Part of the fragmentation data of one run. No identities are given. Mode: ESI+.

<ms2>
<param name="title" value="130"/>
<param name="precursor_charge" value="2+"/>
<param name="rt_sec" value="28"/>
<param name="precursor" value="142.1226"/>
<mass>55.0546 57.0702 59.0606 60.0447 83.0604 83.0855 99.0552 100.0505 100.0869 142.1227</mass>
<i>0.17 0.31 0.05 0.05 0.09 0.06 0.05 1.00 0.46 0.11</i>
</ms2>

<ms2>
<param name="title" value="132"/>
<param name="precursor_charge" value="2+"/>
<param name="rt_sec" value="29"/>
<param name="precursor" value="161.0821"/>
<mass>68.0496 79.0291 87.0441 93.0447 96.0444 119.0858 120.0557 121.0634 134.0713 161.0823</mass>
<i>0.14 0.12 0.13 0.23 0.05 0.04 0.48 0.20 0.21 1.00</i>
</ms2>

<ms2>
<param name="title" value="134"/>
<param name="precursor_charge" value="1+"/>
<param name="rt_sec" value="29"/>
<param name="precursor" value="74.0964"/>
<mass>74.0600 74.0964</mass>
<i>0.03 1.00</i>
</ms2>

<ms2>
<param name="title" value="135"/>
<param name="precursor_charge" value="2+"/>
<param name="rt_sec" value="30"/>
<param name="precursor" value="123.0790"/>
<mass>82.0525 123.0795</mass>
<i>1.00 0.07</i>
</ms2>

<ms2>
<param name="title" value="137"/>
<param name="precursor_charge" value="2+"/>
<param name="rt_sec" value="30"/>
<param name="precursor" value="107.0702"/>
<mass>56.0498 66.0340 79.0542 80.0495 89.0597 91.0542</mass>
<i>0.03 1.00 0.05 0.05 0.43 0.05</i>
</ms2>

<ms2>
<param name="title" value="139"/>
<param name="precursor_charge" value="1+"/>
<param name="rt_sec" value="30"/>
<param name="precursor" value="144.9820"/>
<mass>57.0702 62.9292 89.0597 103.9555 121.9661 144.9821</mass>
<i>0.03 0.12 0.04 0.04 1.00 0.03</i>
</ms2>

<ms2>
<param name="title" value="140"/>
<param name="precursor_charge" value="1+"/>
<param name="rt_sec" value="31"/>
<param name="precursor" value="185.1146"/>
<mass>69.0699 72.0808 101.0457 109.1013 114.0916 121.1010 139.1117 143.0568 168.1385 185.1149</mass>
<i>0.01 0.01 0.02 0.02 0.02 0.02 0.01 0.01 0.02 1.00</i>
</ms2>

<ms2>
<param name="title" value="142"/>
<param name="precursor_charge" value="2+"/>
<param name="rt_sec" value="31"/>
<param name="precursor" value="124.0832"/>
<mass>82.0526 83.0240 83.0562 83.0604 124.0870</mass>
<i>0.01 0.01 0.02 0.05 1.00</i>
</ms2>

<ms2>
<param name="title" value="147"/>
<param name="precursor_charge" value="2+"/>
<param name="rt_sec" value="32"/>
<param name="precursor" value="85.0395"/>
<mass>57.0451 58.0654 68.0496 85.0396</mass>
<i>0.01 0.01 0.03 1.00</i>
</ms2>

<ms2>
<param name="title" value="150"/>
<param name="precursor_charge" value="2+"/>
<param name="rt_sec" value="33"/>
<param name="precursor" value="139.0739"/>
<mass>56.0497 57.0212 68.9972 97.0646 97.0761 98.0475 98.0713 111.0077 122.0712 139.0747</mass>
<i>0.12 0.19 0.23 0.11 0.23 1.00 0.13 0.25 0.21 0.36</i>
</ms2>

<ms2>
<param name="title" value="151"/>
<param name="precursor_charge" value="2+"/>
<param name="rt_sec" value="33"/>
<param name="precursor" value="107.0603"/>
<mass>63.0442 66.0340 79.0543 80.0495 89.0597 91.0542 107.0604</mass>
<i>0.03 1.00 0.06 0.03 0.72 0.03 0.28</i>
</ms2>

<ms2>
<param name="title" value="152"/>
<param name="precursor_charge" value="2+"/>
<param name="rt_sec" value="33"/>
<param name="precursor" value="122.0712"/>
<mass>54.0342 62.9292 68.0495 76.7323 81.0210 81.0447 82.0525 95.0604 105.0447 122.0713</mass>
<i>0.11 0.01 0.01 0.01 0.01 0.14 0.04 0.08 0.01 1.00</i>
</ms2>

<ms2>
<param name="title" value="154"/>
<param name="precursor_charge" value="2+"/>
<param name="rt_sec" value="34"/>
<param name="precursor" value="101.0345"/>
<mass>55.0546 56.0498 57.0702 59.0606 60.0446 101.0346</mass>
<i>0.08 0.03 0.32 1.00 0.09 0.07</i>
</ms2>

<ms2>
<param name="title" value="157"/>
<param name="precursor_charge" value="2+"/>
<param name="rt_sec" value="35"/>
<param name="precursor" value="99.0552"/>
<mass>56.0498 57.0450 58.0290 58.0528 58.0654 71.0604 72.0444 82.0481 82.0651 99.0553</mass>
<i>0.20 0.22 0.29 0.03 0.09 0.05 0.18 0.16 0.20 1.00</i>
</ms2>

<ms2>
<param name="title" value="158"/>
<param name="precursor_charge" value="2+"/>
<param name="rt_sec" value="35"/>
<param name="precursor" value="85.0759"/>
<mass>58.0654 68.0496 85.0760</mass>
<i>0.13 0.33 1.00</i>
</ms2>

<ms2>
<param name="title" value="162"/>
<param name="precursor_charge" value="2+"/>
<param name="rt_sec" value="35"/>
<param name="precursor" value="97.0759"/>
<mass>55.0546 56.0134 56.0372 56.0498 57.0576 68.0496 70.0652 80.0495 82.0526 97.0761</mass>
<i>0.03 0.02 0.03 0.25 0.03 0.03 0.08 0.07 0.04 1.00</i>
</ms2>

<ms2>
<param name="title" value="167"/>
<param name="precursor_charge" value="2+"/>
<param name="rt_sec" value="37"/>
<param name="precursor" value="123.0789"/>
<mass>82.0525 123.0794</mass>
<i>1.00 0.06</i>
</ms2>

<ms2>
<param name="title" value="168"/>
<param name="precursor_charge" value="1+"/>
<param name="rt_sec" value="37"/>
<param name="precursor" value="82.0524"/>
<mass>55.0375 61.9879 69.9581 82.0525</mass>
<i>1.00 0.19 0.20 0.92</i>
</ms2>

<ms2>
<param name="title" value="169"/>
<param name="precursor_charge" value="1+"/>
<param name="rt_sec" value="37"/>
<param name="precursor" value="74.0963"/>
<mass>56.0498 74.0965</mass>
<i>0.01 1.00</i>
</ms2>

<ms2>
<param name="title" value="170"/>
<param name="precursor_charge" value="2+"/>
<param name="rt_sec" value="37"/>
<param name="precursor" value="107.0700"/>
<mass>63.0442 66.0340 79.0541 80.0495 89.0597</mass>
<i>0.05 1.00 0.02 0.05 0.32</i>
</ms2>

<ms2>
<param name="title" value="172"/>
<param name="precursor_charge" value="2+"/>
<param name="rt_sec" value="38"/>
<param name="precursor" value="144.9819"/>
<mass>57.0702 62.9293 89.0597 103.9555 121.9662 144.9822</mass>
<i>0.04 0.12 0.06 0.05 1.00 0.03</i>
</ms2>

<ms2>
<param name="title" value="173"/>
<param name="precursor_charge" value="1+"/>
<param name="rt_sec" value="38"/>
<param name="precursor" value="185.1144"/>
<mass>69.0699 72.0445 72.0808 83.0855 101.0458 107.0854 109.1013 114.0914 143.0925 185.1149</mass>
<i>0.02 0.02 0.03 0.02 0.02 0.02 0.02 0.03 0.02 1.00</i>
</ms2>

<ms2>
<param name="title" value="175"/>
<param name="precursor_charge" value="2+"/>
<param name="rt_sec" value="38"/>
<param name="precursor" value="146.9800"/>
<mass>64.9274 105.9537 123.9644 146.9803</mass>
<i>0.12 0.04 1.00 0.03</i>
</ms2>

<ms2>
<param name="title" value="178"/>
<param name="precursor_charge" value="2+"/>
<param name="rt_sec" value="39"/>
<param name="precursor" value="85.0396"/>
<mass>57.0450 68.0496 85.0397</mass>
<i>0.01 0.03 1.00</i>
</ms2>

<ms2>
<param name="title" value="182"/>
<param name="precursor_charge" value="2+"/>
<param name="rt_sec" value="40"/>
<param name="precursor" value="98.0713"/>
<mass>54.0342 56.0373 56.0498 57.0212 57.0450 71.0605 81.0447 98.0713</mass>
<i>0.16 0.02 0.02 0.03 0.23 0.03 0.63 1.00</i>
</ms2>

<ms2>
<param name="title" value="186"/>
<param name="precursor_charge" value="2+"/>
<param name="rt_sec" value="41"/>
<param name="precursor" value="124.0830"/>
<mass>82.0526 83.0240 83.0561 83.0604</mass>
<i>0.22 0.16 0.31 1.00</i>
</ms2>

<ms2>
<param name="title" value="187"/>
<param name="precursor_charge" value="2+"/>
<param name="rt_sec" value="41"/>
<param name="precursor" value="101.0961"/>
<mass>55.0546 56.0498 57.0702 59.0607 60.0447</mass>
<i>0.06 0.04 0.20 1.00 0.10</i>
</ms2>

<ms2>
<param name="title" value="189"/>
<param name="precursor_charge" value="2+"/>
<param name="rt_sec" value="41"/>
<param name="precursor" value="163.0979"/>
<mass>54.0342 55.0546 57.0702 81.0448 83.0855 89.0597 101.0962 107.0703 122.0713 163.0979</mass>
<i>0.61 0.25 1.00 0.45 0.19 0.64 0.09 0.11 0.48 0.39</i>
</ms2>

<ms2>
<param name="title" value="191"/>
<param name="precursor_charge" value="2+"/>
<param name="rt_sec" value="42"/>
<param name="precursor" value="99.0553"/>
<mass>56.0498 57.0450 58.0290 58.0654 71.0604 72.0444 81.0699 82.0481 82.0651 99.0553</mass>
<i>0.30 0.20 0.26 0.21 0.05 0.16 0.04 0.15 0.36 1.00</i>
</ms2>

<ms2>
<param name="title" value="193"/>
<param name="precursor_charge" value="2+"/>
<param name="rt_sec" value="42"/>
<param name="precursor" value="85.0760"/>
<mass>57.0450 58.0654 67.0543 68.0496 85.0760</mass>
<i>0.11 0.08 0.10 0.40 1.00</i>
</ms2>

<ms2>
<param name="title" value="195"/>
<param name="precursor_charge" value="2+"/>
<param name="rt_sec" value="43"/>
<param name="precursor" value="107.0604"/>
<mass>63.0443 66.0340 80.0495 89.0597 91.0543 105.0699 107.0604</mass>
<i>0.02 1.00 0.07 0.53 0.06 0.03 0.33</i>
</ms2>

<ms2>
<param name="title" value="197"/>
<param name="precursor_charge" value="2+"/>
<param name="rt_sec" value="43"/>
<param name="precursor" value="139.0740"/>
<mass>56.0497 57.0212 58.0290 68.9972 97.0760 98.0475 98.0714 111.0077 122.0713 139.0747</mass>
<i>0.07 0.20 0.10 0.18 0.16 1.00 0.11 0.15 0.15 0.23</i>
</ms2>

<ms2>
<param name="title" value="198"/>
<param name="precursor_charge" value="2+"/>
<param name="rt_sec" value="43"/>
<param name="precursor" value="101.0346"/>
<mass>55.0546 56.0498 57.0702 59.0606 60.0446 101.0346</mass>
<i>0.06 0.04 0.18 1.00 0.10 0.07</i>
</ms2>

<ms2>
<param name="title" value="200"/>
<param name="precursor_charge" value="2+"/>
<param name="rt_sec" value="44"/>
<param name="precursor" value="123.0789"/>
<mass>82.0526 123.0790</mass>
<i>1.00 0.06</i>
</ms2>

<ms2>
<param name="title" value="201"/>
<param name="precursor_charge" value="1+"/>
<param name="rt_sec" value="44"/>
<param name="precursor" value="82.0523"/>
<mass>60.8671 61.6775 66.9905 72.1252 77.1904</mass>
<i>0.69 0.73 1.00 0.76 0.75</i>
</ms2>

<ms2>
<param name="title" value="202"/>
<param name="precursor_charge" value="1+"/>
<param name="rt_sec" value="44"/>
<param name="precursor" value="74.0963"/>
<mass>74.0601 74.0965</mass>
<i>0.02 1.00</i>
</ms2>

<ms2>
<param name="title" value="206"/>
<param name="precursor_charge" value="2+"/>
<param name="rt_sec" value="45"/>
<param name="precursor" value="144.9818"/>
<mass>57.0702 62.9292 89.0597 103.9555 121.9662 144.9822</mass>
<i>0.03 0.12 0.04 0.04 1.00 0.03</i>
</ms2>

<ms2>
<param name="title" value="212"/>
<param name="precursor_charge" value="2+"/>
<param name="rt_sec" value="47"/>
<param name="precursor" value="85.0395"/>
<mass>57.0450 58.0654 68.0496 85.0396</mass>
<i>0.01 0.01 0.03 1.00</i>
</ms2>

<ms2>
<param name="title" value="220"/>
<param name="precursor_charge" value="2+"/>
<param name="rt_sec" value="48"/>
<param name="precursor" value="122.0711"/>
<mass>54.0342 62.9293 68.0496 81.0209 81.0447 82.0525 95.0604 105.0448 107.0477 122.0713</mass>
<i>0.07 0.01 0.01 0.02 0.12 0.06 0.09 0.01 0.01 1.00</i>
</ms2>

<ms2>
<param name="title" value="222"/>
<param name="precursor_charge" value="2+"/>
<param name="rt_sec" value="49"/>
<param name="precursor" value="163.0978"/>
<mass>54.0342 55.0546 57.0702 81.0447 89.0597 101.0962 122.0713 136.0870 140.0820 163.0978</mass>
<i>1.00 0.13 0.33 0.79 0.30 0.07 0.69 0.09 0.07 0.71</i>
</ms2>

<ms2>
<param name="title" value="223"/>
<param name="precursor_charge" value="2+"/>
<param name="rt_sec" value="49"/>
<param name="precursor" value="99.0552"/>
<mass>55.0376 56.0498 57.0450 58.0290 58.0529 58.0654 72.0444 82.0481 82.0651 99.0553</mass>
<i>0.04 0.13 0.24 0.35 0.05 0.09 0.21 0.15 0.17 1.00</i>
</ms2>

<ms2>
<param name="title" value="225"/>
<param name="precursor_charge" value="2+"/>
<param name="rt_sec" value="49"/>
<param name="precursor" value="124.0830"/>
<mass>82.0526 83.0240 83.0560 83.0603 124.0870</mass>
<i>0.01 0.01 0.01 0.05 1.00</i>
</ms2>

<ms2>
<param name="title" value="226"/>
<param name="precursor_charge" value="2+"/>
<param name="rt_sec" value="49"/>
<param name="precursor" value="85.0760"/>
<mass>57.0450 58.0654 68.0496 85.0760</mass>
<i>0.13 0.14 0.30 1.00</i>
</ms2>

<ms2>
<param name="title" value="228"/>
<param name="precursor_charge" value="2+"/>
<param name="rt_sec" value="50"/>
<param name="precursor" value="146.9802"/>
<mass>64.9274 82.9376 105.9537 123.9644 146.9803</mass>
<i>0.12 0.02 0.03 1.00 0.03</i>
</ms2>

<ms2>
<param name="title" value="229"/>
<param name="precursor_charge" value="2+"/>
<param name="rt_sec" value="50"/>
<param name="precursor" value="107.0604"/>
<mass>63.0443 66.0340 79.0542 80.0495 89.0597 91.0541 91.6225 104.9081 107.0604 120.5481</mass>
<i>0.06 0.81 0.03 0.04 1.00 0.06 0.03 0.03 0.25 0.03</i>
</ms2>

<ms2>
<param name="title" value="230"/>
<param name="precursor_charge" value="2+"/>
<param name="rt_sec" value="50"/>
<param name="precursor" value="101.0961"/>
<mass>55.0546 56.0498 57.0702 58.0290 59.0606 60.0446</mass>
<i>0.07 0.04 0.28 0.02 1.00 0.09</i>
</ms2>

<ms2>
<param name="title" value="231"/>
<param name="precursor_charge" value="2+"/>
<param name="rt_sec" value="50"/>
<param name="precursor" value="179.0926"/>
<mass>56.0134 68.0495 95.0604 97.0396 110.0712 120.0557 137.0822 138.0662 161.0821 179.0928</mass>
<i>0.21 0.03 0.20 0.22 0.03 0.03 1.00 0.04 0.04 0.23</i>
</ms2>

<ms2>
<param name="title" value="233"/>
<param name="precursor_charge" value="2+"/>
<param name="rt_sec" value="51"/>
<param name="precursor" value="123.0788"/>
<mass>82.0525 123.0791</mass>
<i>1.00 0.06</i>
</ms2>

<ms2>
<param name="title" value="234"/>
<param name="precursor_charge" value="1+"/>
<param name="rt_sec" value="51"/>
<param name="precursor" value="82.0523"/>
<mass>54.0341 55.0375 73.9470 82.0525</mass>
<i>0.31 0.89 0.18 1.00</i>
</ms2>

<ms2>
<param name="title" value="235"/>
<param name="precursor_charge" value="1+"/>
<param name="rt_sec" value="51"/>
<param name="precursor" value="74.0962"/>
<mass>56.0498 74.0964</mass>
<i>0.01 1.00</i>
</ms2>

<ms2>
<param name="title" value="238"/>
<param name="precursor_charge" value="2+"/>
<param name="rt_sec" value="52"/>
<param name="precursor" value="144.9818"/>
<mass>57.0702 62.9292 89.0597 103.9554 121.9662 144.9822</mass>
<i>0.03 0.12 0.05 0.04 1.00 0.03</i>
</ms2>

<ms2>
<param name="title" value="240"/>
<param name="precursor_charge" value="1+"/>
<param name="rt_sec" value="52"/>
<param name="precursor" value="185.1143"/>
<mass>69.0699 71.0491 85.0647 95.0855 99.0665 101.0459 109.0649 114.0915 139.0751 185.1148</mass>
<i>0.02 0.01 0.01 0.02 0.02 0.01 0.02 0.02 0.01 1.00</i>
</ms2>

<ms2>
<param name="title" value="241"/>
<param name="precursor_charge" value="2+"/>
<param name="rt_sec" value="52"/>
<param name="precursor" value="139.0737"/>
<mass>57.0212 58.0290 68.9971 97.0646 97.0760 98.0474 98.0712 111.0076 122.0713 139.0745</mass>
<i>0.24 0.10 0.21 0.08 0.18 1.00 0.14 0.19 0.18 0.34</i>
</ms2>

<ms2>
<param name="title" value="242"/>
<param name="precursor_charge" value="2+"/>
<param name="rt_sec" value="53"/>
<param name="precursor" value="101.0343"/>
<mass>55.0546 56.0498 57.0702 59.0606 60.0446 101.0346</mass>
<i>0.06 0.04 0.23 1.00 0.09 0.07</i>
</ms2>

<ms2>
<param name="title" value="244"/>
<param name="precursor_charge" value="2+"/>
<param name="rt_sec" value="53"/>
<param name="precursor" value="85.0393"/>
<mass>56.0498 57.0450 58.0654 67.0543 68.0496 85.0396</mass>
<i>0.01 0.01 0.01 0.01 0.03 1.00</i>
</ms2>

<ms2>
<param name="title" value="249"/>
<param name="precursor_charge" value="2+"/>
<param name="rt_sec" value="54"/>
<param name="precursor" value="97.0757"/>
<mass>54.0341 55.0546 56.0134 56.0498 57.0576 68.0496 70.0652 80.0495 82.0525 97.0760</mass>
<i>0.01 0.02 0.02 0.25 0.04 0.03 0.07 0.09 0.05 1.00</i>
</ms2>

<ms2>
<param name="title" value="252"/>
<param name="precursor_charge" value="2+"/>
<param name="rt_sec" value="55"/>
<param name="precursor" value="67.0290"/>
<mass>53.3437 55.9347 57.9275 62.3274 65.0387 67.0292 70.0020 73.0764 73.4723</mass>
<i>0.01 0.01 0.01 0.01 0.01 1.00 0.01 0.01 0.01</i>
</ms2>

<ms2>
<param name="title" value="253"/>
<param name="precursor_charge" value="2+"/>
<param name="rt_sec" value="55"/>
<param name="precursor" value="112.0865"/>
<mass>68.0496 70.0526 70.0652 71.0241 71.0366 71.0604 85.0760 95.0240 95.0603 112.0869</mass>
<i>0.05 0.08 0.14 0.03 0.07 0.11 0.05 0.03 0.06 1.00</i>
</ms2>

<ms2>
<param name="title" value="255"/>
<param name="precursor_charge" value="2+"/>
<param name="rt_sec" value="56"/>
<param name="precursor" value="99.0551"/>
<mass>56.0498 57.0450 58.0290 58.0654 71.0492 71.0603 72.0444 82.0481 82.0651 99.0553</mass>
<i>0.29 0.20 0.21 0.20 0.03 0.06 0.18 0.17 0.35 1.00</i>
</ms2>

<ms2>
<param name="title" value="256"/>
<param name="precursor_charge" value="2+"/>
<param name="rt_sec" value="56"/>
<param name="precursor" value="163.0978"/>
<mass>54.0342 55.0544 57.0701 81.0447 83.0856 89.0597 122.0712 135.7790 136.0869 163.0979</mass>
<i>1.00 0.09 0.58 0.65 0.06 0.54 0.47 0.05 0.06 0.73</i>
</ms2>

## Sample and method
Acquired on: Thermo Exactive Plus Orbitrap
Run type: blank
Method: HILIC, positive mode
Project: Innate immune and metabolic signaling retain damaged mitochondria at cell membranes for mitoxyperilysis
